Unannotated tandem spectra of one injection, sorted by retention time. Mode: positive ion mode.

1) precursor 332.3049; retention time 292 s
131.0603,3 145.0390,4 171.0577,8 187.0916,100 188.0955,13 199.0937,9 200.0950,4 209.1124,3 213.1083,9 227.1258,8 269.1758,10 273.1348,3 315.1837,64 316.1870,5

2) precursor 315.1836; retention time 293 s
129.0445,3 131.0595,6 145.0409,8 147.0564,9 157.0414,6 171.0586,14 173.0746,5 187.0911,100 188.0945,11 199.0923,15 209.1137,6 213.1091,16 227.1255,7 269.1758,4 315.1830,10

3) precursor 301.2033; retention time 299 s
117.0425,9 129.0429,6 131.0581,3 133.0743,3 143.0619,4 145.0398,6 145.0775,12 147.0909,4 157.0414,7 159.0596,3 159.0934,6 171.0584,9 171.0932,5 172.0653,6 173.0743,8 175.0943,5 183.0975,3 185.0714,3 185.1148,5 187.0913,100 188.0924,12 197.1121,3 199.0922,8 213.1085,13 301.2028,11

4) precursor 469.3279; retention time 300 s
95.0563,49 105.0403,51 107.0577,71 109.0738,69 119.0586,67 121.0749,45 125.0698,48 133.0757,99 135.0909,61 145.0773,72 147.0925,89 149.1091,54 157.0781,50 159.0950,100 161.1087,85 171.0957,58 173.1109,94 183.0957,48 185.1123,97 187.1282,86 197.1119,52 199.1283,62 201.1452,96 203.1594,81 223.1300,39 225.1466,45 237.1448,42 245.1736,49 293.2110,78 295.2286,72 309.2104,43 311.2242,77 435.3191,69 449.3333,54 451.3488,39 453.3298,40

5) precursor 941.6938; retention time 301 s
109.0730,6 125.0698,76 126.0728,6 127.0851,4 133.0761,5 187.1275,19 189.1432,4 199.1280,4 201.1443,20 219.1565,8 233.1370,5 237.1323,3 245.1736,7 247.1529,4 293.2142,7 311.2242,19 312.2286,5 327.2199,4 329.2360,14 341.2359,4 367.2535,4 383.2498,6 385.2639,4 407.3229,14 408.3254,5 409.3364,4 417.3071,8 425.3344,4 435.3193,57 436.3232,19 453.3303,100 454.3340,31 455.3386,6 471.3415,81 472.3452,28 473.3476,5

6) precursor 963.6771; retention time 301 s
125.0699,7 371.1543,10 436.3214,3 453.3300,6 454.3321,7 471.3423,7 472.3431,11 493.3249,100 494.3274,34 495.3331,6 511.3355,38 512.3395,13

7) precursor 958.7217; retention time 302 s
125.0699,23 187.1269,4 201.1460,5 311.2256,6 317.1682,6 335.1796,16 336.1841,5 341.1954,100 342.2002,22 343.2036,4 353.1880,13 363.1785,6 371.1543,45 371.2058,4 372.1555,4 383.1998,5 383.2442,3 435.3192,15 436.3245,5 453.3315,34 454.3315,9 455.3372,3 471.3426,39 472.3471,11 493.3249,54 494.3260,9 511.3352,25 512.3387,5 641.4001,3 643.3697,9 643.4213,3 644.3737,3 659.4232,42 660.4257,17 661.3856,13 662.3853,8

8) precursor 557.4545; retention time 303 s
81.0385,6 95.0547,12 105.0411,8 109.0735,5 119.0583,7 123.0301,5 123.0904,7 131.0602,8 133.0751,10 145.0766,10 147.0921,7 149.1070,4 159.0951,5 161.1091,11 175.1262,12 177.1413,4 187.1299,6 189.1432,5 197.1145,5 199.1277,4 201.1433,5 203.1605,6 213.1448,4 231.1930,6 253.1787,5 265.1969,4 299.2218,6 317.2359,7 331.2551,5 345.2709,5 387.3128,8 401.3387,5 521.4348,13 539.4398,7 540.4443,5 557.4518,100

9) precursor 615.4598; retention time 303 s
301.2005,19 302.2000,4 313.1613,3 317.1807,4 319.2113,100 320.2157,22 321.2227,3 335.1735,4 501.1919,5

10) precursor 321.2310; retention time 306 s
95.0564,4 109.0371,10 123.0541,42 124.0573,4 135.0555,8 137.0707,3 179.1218,100 180.1255,10 193.1382,3 265.1645,21 303.2192,3 321.2307,25

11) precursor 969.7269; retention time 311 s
109.0735,6 125.0699,60 126.0741,4 133.0760,4 159.0934,5 187.1280,14 199.1304,4 201.1450,20 215.1611,4 219.1569,8 231.1584,5 245.1733,13 257.1745,4 293.2119,7 309.2113,6 311.2261,15 312.2282,5 329.2373,8 353.2380,5 355.2525,3 383.2477,4 395.2857,4 397.2647,5 399.2827,4 421.3405,14 422.3444,4 431.3239,5 439.3521,9 449.3366,40 450.3389,14 467.3462,86 468.3499,29 469.3564,6 485.3581,100 486.3618,38 487.3642,6

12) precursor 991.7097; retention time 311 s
125.0681,4 339.1778,4 449.3343,4 467.3438,3 468.3482,5 485.3579,6 486.3581,9 505.3244,3 507.3412,100 508.3439,32 509.3523,7 525.3517,37 526.3574,17

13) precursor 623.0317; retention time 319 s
331.9423,8 351.9485,8 353.9458,4 393.9628,13 413.9715,10 415.9647,11 455.9824,17 457.9807,5 475.9884,16 477.9867,28 540.0045,78 541.0046,9 558.0160,24 559.0173,4 623.0312,100

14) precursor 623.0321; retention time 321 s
289.9287,5 331.9429,7 351.9476,7 353.9438,4 393.9624,18 413.9679,9 415.9658,13 455.9825,15 475.9875,12 477.9846,30 540.0035,82 541.0062,10 558.0145,21 623.0320,100

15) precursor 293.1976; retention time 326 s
79.0219,6 81.0017,4 83.0562,3 93.0396,7 95.0188,18 95.0553,4 97.0367,3 107.0581,7 109.0722,4 119.0591,3 121.0739,6 131.0616,3 133.0775,4 135.0911,3 149.0701,5 149.1070,6 151.0882,100 152.0902,11 161.0752,4 163.0903,6 163.1245,4 165.1045,3 169.0813,4 189.1436,4 223.1137,8 293.1961,4

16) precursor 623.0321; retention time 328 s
329.9457,4 331.9408,12 351.9511,7 393.9626,19 413.9704,10 415.9634,11 455.9819,16 457.9768,7 475.9891,18 477.9850,33 540.0027,81 541.0060,10 558.0149,23 623.0312,100

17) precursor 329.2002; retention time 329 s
145.0410,3 157.0413,4 171.0584,19 172.0620,3 187.0912,100 188.0945,12 199.0921,10 209.1141,4 213.1092,21 214.1128,4 227.1256,13 269.1743,8

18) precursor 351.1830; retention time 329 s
93.0389,2 145.0788,3 184.9688,2 230.1262,2 255.1982,2 351.1821,100

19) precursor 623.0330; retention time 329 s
125.9660,4 289.9309,7 291.9238,4 295.1729,4 331.9421,8 333.9391,4 349.9505,4 351.1814,4 351.9515,8 393.9634,17 413.9677,12 415.9636,10 416.9532,4 455.9824,19 457.9807,7 475.9891,21 477.9837,36 540.0030,84 541.0064,8 558.0153,27 623.0318,100

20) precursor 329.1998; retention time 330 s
145.0406,4 149.0718,5 157.0421,5 171.0585,21 172.0636,4 187.0913,100 188.0946,12 199.0920,12 209.1136,4 213.1088,25 214.1121,4 227.1252,12 269.1751,7 271.1909,4

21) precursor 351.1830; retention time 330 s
234.9104,2 253.1779,2 263.1510,3 351.1824,100

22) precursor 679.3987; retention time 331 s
351.1833,100 352.1854,26 353.1982,74 354.2021,13 355.2129,5

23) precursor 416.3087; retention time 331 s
71.0521,7 88.0822,44 105.0437,6 109.0732,15 119.0586,5 135.0535,6 149.0733,4 154.9910,4 187.0909,9 189.1045,4 228.1017,3 271.1909,100 272.1954,12 299.1859,20 329.1937,5 331.2145,84 332.2242,11 333.1674,4 353.1920,8 354.2058,11 414.2637,4

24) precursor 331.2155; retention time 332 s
107.0563,7 109.0732,7 117.0432,3 121.0744,8 135.0927,3 143.0593,4 145.0785,6 147.0565,4 147.0933,3 149.0719,47 150.0796,5 159.0572,4 159.0920,5 161.0732,5 163.0899,5 171.0598,16 171.0948,5 175.0891,31 176.0909,3 185.1112,3 187.0908,53 188.0956,6 189.1070,22 197.1130,9 199.0923,5 199.1261,5 201.1092,11 211.1285,3 213.1103,7 215.1239,5 227.1258,7 243.1936,6 253.1784,18 271.1912,100 272.1943,11 331.2160,41

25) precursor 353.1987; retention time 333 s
95.0540,7 121.0725,8 145.0782,5 148.0629,6 177.1088,7 221.0609,6 230.1256,6 256.1960,7 257.0851,5 293.1247,5 351.1791,11 353.1989,100

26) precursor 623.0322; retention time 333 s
269.9206,5 289.9324,6 311.9343,5 331.9420,10 351.9513,6 353.9450,5 393.9627,23 395.9589,6 413.9656,10 415.9662,13 455.9833,15 457.9805,7 475.9899,20 477.9843,36 478.9822,8 540.0040,92 541.0064,8 558.0146,32 623.0323,100

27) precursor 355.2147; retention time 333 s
99.0350,4 109.0726,3 123.0529,4 199.1233,3 353.1986,21 355.2133,100

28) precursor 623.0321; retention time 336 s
269.9206,4 289.9286,8 331.9425,9 351.9527,7 353.9481,4 393.9630,14 413.9691,9 415.9655,9 455.9808,10 475.9889,15 477.9839,31 540.0026,77 541.0073,7 558.0143,22 623.0315,100

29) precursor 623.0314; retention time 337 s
289.9308,6 290.9138,4 311.9357,4 331.9427,11 351.9478,10 373.9569,4 393.9614,23 395.9586,5 413.9703,13 415.9646,17 455.9832,18 457.9789,7 475.9874,20 477.9838,34 540.0032,94 541.0043,11 558.0135,31 623.0314,100

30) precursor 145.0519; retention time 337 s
117.0356,4 128.0238,100 129.0215,20 145.0519,39

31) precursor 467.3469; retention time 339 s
93.0390,40 95.0559,60 105.0398,52 107.0565,49 121.0739,32 131.0620,43 133.0742,42 135.0914,90 139.0504,67 145.0744,65 147.0936,40 149.1110,53 157.0762,31 159.0925,80 161.1120,41 171.0943,59 173.1123,85 177.1432,34 187.1297,40 199.1279,39 201.1449,68 213.1458,35 227.1583,64 231.1573,90 234.1387,41 245.1775,60 311.2207,100 312.2339,41 335.1883,39 339.2642,31 421.3412,34 435.3235,51 449.3360,43 453.3232,68 465.2478,34 465.3017,47

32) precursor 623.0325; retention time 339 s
287.9305,4 289.9294,5 311.9350,4 331.9419,8 351.9486,7 393.9615,16 413.9711,12 415.9670,11 455.9815,13 457.9770,5 475.9891,19 477.9839,32 540.0029,85 541.0049,9 558.0156,27 623.0328,100

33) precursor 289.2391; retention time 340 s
81.0379,3 93.0396,4 95.0560,9 107.0571,7 109.0732,14 121.0747,22 123.0893,4 135.0916,25 137.1082,5 149.1091,14 191.1592,100 192.1637,14

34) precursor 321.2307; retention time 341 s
95.0554,9 109.0370,10 121.0737,5 123.0540,58 124.0593,3 135.0556,9 137.0703,5 137.1055,3 179.1218,100 180.1253,13 187.1255,3 193.1375,4 265.1652,34 266.1674,5 303.2222,6 321.2299,33

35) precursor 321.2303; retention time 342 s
93.0415,5 95.0588,4 105.0409,5 107.0573,4 109.0366,18 109.0719,4 121.0733,4 123.0540,68 124.0570,3 135.0560,10 135.0916,5 136.0633,4 137.1087,4 161.1132,5 177.1012,4 179.1219,100 180.1246,10 187.1265,4 193.1414,6 265.1632,32 321.2298,29

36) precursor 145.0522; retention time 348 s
91.0244,6 101.0083,7 127.0105,4 127.0280,7 128.0231,100 129.0245,34 145.0524,43

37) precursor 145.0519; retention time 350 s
101.0081,6 128.0235,100 129.0226,22 145.0517,24

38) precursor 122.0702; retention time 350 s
77.0068,79 78.0060,5 79.0226,47 80.0214,13 95.0198,23 96.0117,7 102.9917,5 103.0262,51 104.0297,8 105.0161,52 105.0406,100 106.0447,7

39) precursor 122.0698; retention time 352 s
77.0068,64 78.0034,12 79.0235,46 80.0180,10 95.0199,21 96.0143,9 103.0259,78 104.0287,16 105.0165,40 105.0414,100 106.0456,19

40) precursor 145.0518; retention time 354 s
101.0089,6 119.0236,3 128.0233,100 129.0236,16 145.0521,21

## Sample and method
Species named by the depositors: Several mushrooms species
Mass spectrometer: impact HD
Sample: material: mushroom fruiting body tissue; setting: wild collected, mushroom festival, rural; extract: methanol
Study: Mount Pisgah Mushrooms 2019 Samples
